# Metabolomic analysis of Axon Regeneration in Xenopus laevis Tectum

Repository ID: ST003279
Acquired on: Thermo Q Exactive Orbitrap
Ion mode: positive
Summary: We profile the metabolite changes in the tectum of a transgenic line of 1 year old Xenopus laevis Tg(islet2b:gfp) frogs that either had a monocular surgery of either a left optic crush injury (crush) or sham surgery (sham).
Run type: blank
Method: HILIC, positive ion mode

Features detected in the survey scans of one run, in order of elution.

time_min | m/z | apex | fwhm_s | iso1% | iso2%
4.35 | 134.0808 | 2.4e5 | 41 | - | -
4.35 | 100.0758 | 6.7e4 | 102 | - | -
4.35 | 77.0713 | 5.0e4 | 29 | - | -
4.36 | 84.0811 | 2.2e5 | 108 | - | -
4.36 | 98.0431 | 1.8e5 | 69 | - | -
4.36 | 82.0655 | 1.6e5 | 44 | - | -
4.36 | 156.1378 | 1.5e5 | 87 | - | -
4.36 | 110.0964 | 1.0e5 | 46 | - | -
4.36 | 108.0808 | 9.0e4 | 65 | - | -
4.36 | 554.9035 | 8.6e4 | 11 | - | -
4.38 | 260.0432 | 1.3e5 | 32 | - | -
4.38 | 578.9034 | 6.8e4 | 18 | - | -
4.39 | 490.2840 | 6.7e4 | 14 | - | -
4.39 | 118.1247 | 5.8e4 | 15 | - | -
4.39 | 534.3100 | 5.0e4 | 22 | - | -
4.39 | 284.3218 | 5.0e4 | 17 | - | -
4.39 | 140.0014 | 4.9e4 | 33 | - | -
4.42 | 150.0909 | 6.4e4 | 42 | - | -
4.43 | 222.0542 | 2.3e5 | 24 | - | -
4.43 | 237.0296 | 1.6e5 | 24 | - | -
4.43 | 136.0753 | 6.6e4 | 90 | - | -
4.43 | 141.1130 | 4.9e4 | 38 | - | -
4.45 | 83.0566 | 2.4e5 | 5 | - | -
4.45 | 197.0066 | 6.6e4 | 24 | - | -
4.45 | 154.9767 | 5.8e4 | 10 | - | -
4.47 | 200.9959 | 6.3e4 | 64 | - | -
4.47 | 564.8879 | 5.0e4 | 13 | - | -
4.48 | 256.0240 | 1.4e5 | 21 | - | -
4.48 | 140.0944 | 1.2e5 | 25 | - | -
4.48 | 358.2057 | 1.0e5 | 13 | - | -
4.48 | 298.1850 | 9.1e4 | 15 | - | -
4.48 | 314.1796 | 6.2e4 | 29 | - | -
4.48 | 208.1536 | 5.4e4 | 49 | - | -
4.48 | 155.1304 | 5.2e4 | 37 | - | -
4.48 | 312.0575 | 5.0e4 | 26 | - | -
4.48 | 142.0915 | 4.3e4 | 30 | - | -
4.52 | 197.0002 | 1.6e5 | 10 | - | -
4.52 | 240.1433 | 7.7e4 | 37 | - | -
4.52 | 154.1221 | 5.5e4 | 57 | - | -
4.52 | 174.1119 | 4.2e4 | 67 | - | -
4.53 | 85.0764 | 4.8e5 | 14 | - | -
4.53 | 211.1432 | 6.0e4 | 17 | - | -
4.53 | 161.1643 | 5.6e4 | 29 | - | -
4.56 | 83.0811 | 1.0e5 | 31 | - | -
4.57 | 164.1429 | 5.7e4 | 59 | - | -
4.59 | 84.0669 | 5.4e4 | 11 | - | -
4.60 | 84.0578 | 4.2e5 | 10 | - | -
4.60 | 116.1069 | 3.1e5 | 98 | - | -
4.60 | 124.0966 | 2.0e5 | 89 | - | -
4.60 | 151.0960 | 8.0e4 | 47 | - | -
4.60 | 118.0650 | 5.4e4 | 40 | - | -
4.60 | 83.0735 | 4.4e4 | 10 | - | -
4.61 | 83.0565 | 1.6e5 | 5 | - | -
4.61 | 132.0804 | 1.4e5 | 69 | - | -
4.63 | 122.0962 | 3.3e5 | 48 | - | -
4.63 | 104.0707 | 1.1e5 | 71 | - | -
4.66 | 212.1485 | 4.5e5 | 54 | - | -
4.66 | 217.1039 | 3.3e5 | 6 | - | -
4.66 | 120.1018 | 2.9e5 | 5 | - | -
4.66 | 169.1330 | 2.3e5 | 5 | - | -
4.66 | 124.0755 | 1.6e5 | 22 | - | -
4.66 | 125.0707 | 1.5e5 | 39 | - | -
4.66 | 319.1351 | 1.3e5 | 6 | - | -
4.66 | 194.1282 | 1.2e5 | 10 | - | -
4.66 | 216.1951 | 1.1e5 | 6 | - | -
4.66 | 363.1611 | 1.0e5 | 5 | - | -
4.66 | 620.4348 | 9.7e4 | 5 | - | -
4.66 | 154.0970 | 9.2e4 | 9 | - | -
4.66 | 275.1090 | 9.0e4 | 7 | - | -
4.66 | 197.1278 | 8.1e4 | 29 | - | -
4.66 | 140.1066 | 7.7e4 | 44 | - | -
4.66 | 222.1481 | 7.4e4 | 6 | - | -
4.66 | 173.1068 | 7.3e4 | 36 | - | -
4.66 | 167.1173 | 7.3e4 | 5 | - | -
4.66 | 236.1637 | 7.1e4 | 7 | - | -
4.66 | 185.1587 | 7.0e4 | 11 | - | -
4.66 | 446.2579 | 6.6e4 | 9 | - | -
4.66 | 238.1640 | 6.4e4 | 28 | - | -
4.66 | 230.2107 | 5.5e4 | 29 | - | -
4.66 | 407.1872 | 5.3e4 | 6 | - | -
4.66 | 270.1538 | 5.2e4 | 23 | - | -
4.66 | 297.2455 | 5.0e4 | 23 | - | -
4.66 | 268.1744 | 4.9e4 | 17 | - | -
4.66 | 250.1793 | 4.8e4 | 15 | - | -
4.66 | 146.1535 | 4.6e4 | 13 | - | -
4.66 | 364.3406 | 4.5e4 | 24 | - | -
4.69 | 183.1617 | 2.6e5 | 5 | - | -
4.69 | 199.0005 | 2.3e5 | 52 | - | -
4.69 | 324.1499 | 2.2e5 | 6 | 26 | -
4.69 | 278.2316 | 1.8e5 | 6 | 14 | -
4.69 | 210.1692 | 1.5e5 | 49 | - | -
4.69 | 164.1276 | 1.5e5 | 6 | - | -
4.69 | 302.2871 | 1.2e5 | 5 | - | -
4.69 | 227.0331 | 8.1e4 | 46 | - | -
4.69 | 187.1071 | 6.2e4 | 6 | - | -
4.69 | 238.2004 | 4.8e4 | 17 | - | -
4.69 | 169.0966 | 4.4e4 | 40 | - | -
4.70 | 168.1225 | 1.5e5 | 87 | - | -
4.70 | 182.1381 | 6.7e4 | 43 | - | -
4.70 | 152.1276 | 5.9e4 | 86 | - | -
4.70 | 83.0698 | 5.8e4 | 9 | - | -
4.70 | 196.1537 | 5.5e4 | 21 | - | -
4.73 | 81.0468 | 5.1e4 | 7 | - | -
4.75 | 77.0713 | 6.0e4 | 13 | - | -
4.75 | 213.1519 | 4.4e4 | 42 | - | -
4.76 | 420.3303 | 8.9e4 | 46 | - | -
4.77 | 150.1273 | 5.5e4 | 45 | - | -
4.77 | 165.1116 | 4.4e4 | 43 | - | -
4.77 | 252.1877 | 4.3e4 | 25 | - | -
4.79 | 81.0444 | 1.7e5 | 3 | - | -
4.79 | 83.0686 | 6.8e4 | 18 | - | -
4.83 | 74.0989 | 1.8e5 | 6 | - | -
4.83 | 73.0766 | 4.8e4 | 14 | - | -
4.84 | 85.0764 | 4.8e5 | 5 | - | -
4.84 | 114.1276 | 4.7e5 | 6 | 8 | -
4.84 | 153.0896 | 4.6e5 | 5 | - | -
4.84 | 278.0660 | 4.5e5 | 12 | - | -
4.84 | 168.1126 | 4.4e5 | 6 | - | -
4.84 | 329.3148 | 2.9e5 | 5 | - | -
4.84 | 131.0812 | 2.6e5 | 6 | - | -
4.84 | 324.1499 | 2.0e5 | 6 | - | -
4.84 | 156.1127 | 1.1e5 | 6 | - | -
4.84 | 101.1075 | 9.1e4 | 5 | - | -
4.84 | 224.1749 | 8.5e4 | 6 | - | -
4.84 | 279.0640 | 6.7e4 | 17 | 36 | -
4.84 | 488.3562 | 6.6e4 | 5 | - | -
4.84 | 576.4085 | 6.2e4 | 10 | - | -
4.84 | 363.1611 | 6.0e4 | 7 | - | -
4.84 | 205.9929 | 5.1e4 | 8 | - | -
4.84 | 176.1388 | 4.7e4 | 7 | - | -
4.84 | 210.1275 | 4.4e4 | 5 | - | -
4.86 | 332.3298 | 4.8e5 | 5 | 21 | -
4.86 | 298.3092 | 4.2e5 | 6 | 15 | -
4.86 | 304.2986 | 4.1e5 | 6 | 25 | -
4.86 | 352.1810 | 4.1e5 | 5 | - | -
4.86 | 139.1225 | 4.1e5 | 6 | 9 | -
4.86 | 88.1124 | 3.8e5 | 5 | - | -
4.86 | 157.0966 | 3.8e5 | 6 | 8 | -
4.86 | 75.0939 | 2.9e5 | 9 | - | -
4.86 | 168.1256 | 2.8e5 | 5 | - | -
4.86 | 129.1020 | 2.6e5 | 12 | - | -
4.86 | 313.1972 | 2.4e5 | 5 | 14 | -
4.86 | 318.2909 | 2.2e5 | 6 | 18 | 34
4.86 | 300.3249 | 2.1e5 | 6 | 21 | -
4.86 | 155.0866 | 1.9e5 | 5 | - | -
4.86 | 183.1617 | 1.8e5 | 5 | - | -
4.86 | 261.1298 | 1.8e5 | 5 | - | -
4.86 | 127.1227 | 1.5e5 | 6 | - | -
4.86 | 99.0918 | 1.5e5 | 5 | - | -
4.86 | 109.0760 | 1.4e5 | 6 | - | -
4.86 | 182.1282 | 1.3e5 | 6 | - | -
4.86 | 300.2005 | 1.2e5 | 5 | - | -
4.86 | 133.0757 | 1.2e5 | 37 | - | -
4.86 | 360.3609 | 1.1e5 | 5 | - | -
4.86 | 344.2265 | 1.0e5 | 6 | - | -
4.86 | 336.2730 | 9.9e4 | 6 | - | -
4.86 | 532.3824 | 9.5e4 | 6 | - | -
4.86 | 305.1558 | 9.3e4 | 5 | - | -
4.86 | 153.1381 | 9.1e4 | 5 | - | -
4.86 | 146.1170 | 9.0e4 | 6 | - | -
4.86 | 81.9882 | 7.9e4 | 5 | - | -
4.86 | 131.1176 | 7.8e4 | 10 | - | -
4.86 | 228.2678 | 7.5e4 | 5 | - | -
4.86 | 245.0986 | 7.2e4 | 8 | - | -
4.86 | 331.2077 | 7.1e4 | 8 | - | -
4.86 | 271.1505 | 6.7e4 | 5 | - | -
4.86 | 314.3040 | 6.4e4 | 5 | - | -
4.86 | 203.1747 | 5.9e4 | 8 | - | -
4.86 | 131.0634 | 5.9e4 | 6 | - | -
4.86 | 154.0970 | 5.4e4 | 7 | - | -
4.86 | 202.1543 | 5.3e4 | 6 | - | -
4.86 | 214.2521 | 5.3e4 | 6 | - | -
4.86 | 233.0777 | 4.9e4 | 10 | - | -
4.86 | 263.0878 | 4.9e4 | 5 | - | -
4.86 | 205.0787 | 4.8e4 | 43 | - | -
4.86 | 286.0635 | 4.8e4 | 8 | - | -
4.86 | 285.2890 | 4.6e4 | 6 | - | -
4.86 | 349.1818 | 4.6e4 | 9 | - | -
4.86 | 286.3092 | 4.4e4 | 9 | - | -
4.86 | 155.1537 | 4.3e4 | 5 | - | -
4.86 | 165.1381 | 4.2e4 | 15 | - | -
4.88 | 255.1556 | 3.2e5 | 7 | - | -
4.88 | 144.1014 | 2.1e5 | 6 | - | -
4.88 | 203.9947 | 1.2e5 | 6 | - | -
4.88 | 145.1330 | 5.5e4 | 6 | - | -
4.88 | 181.9876 | 5.4e4 | 10 | - | -
4.88 | 167.1173 | 5.1e4 | 6 | - | -
4.90 | 196.1438 | 4.4e5 | 7 | - | -
4.90 | 130.0972 | 4.2e5 | 7 | - | -
4.90 | 173.0779 | 2.2e5 | 6 | - | -
4.90 | 164.1276 | 1.8e5 | 7 | - | -
4.90 | 145.9850 | 6.6e4 | 7 | - | -
4.90 | 103.9555 | 6.1e4 | 11 | - | -
4.90 | 187.1070 | 5.8e4 | 7 | - | -
4.90 | 194.1379 | 5.6e4 | 7 | - | -
4.90 | 105.0407 | 5.5e4 | 7 | - | -
4.90 | 257.1350 | 5.5e4 | 7 | - | -
4.92 | 121.0161 | 4.7e4 | 34 | - | -
4.92 | 106.0394 | 4.5e4 | 8 | - | -
4.97 | 82.9452 | 5.0e4 | 5 | - | -
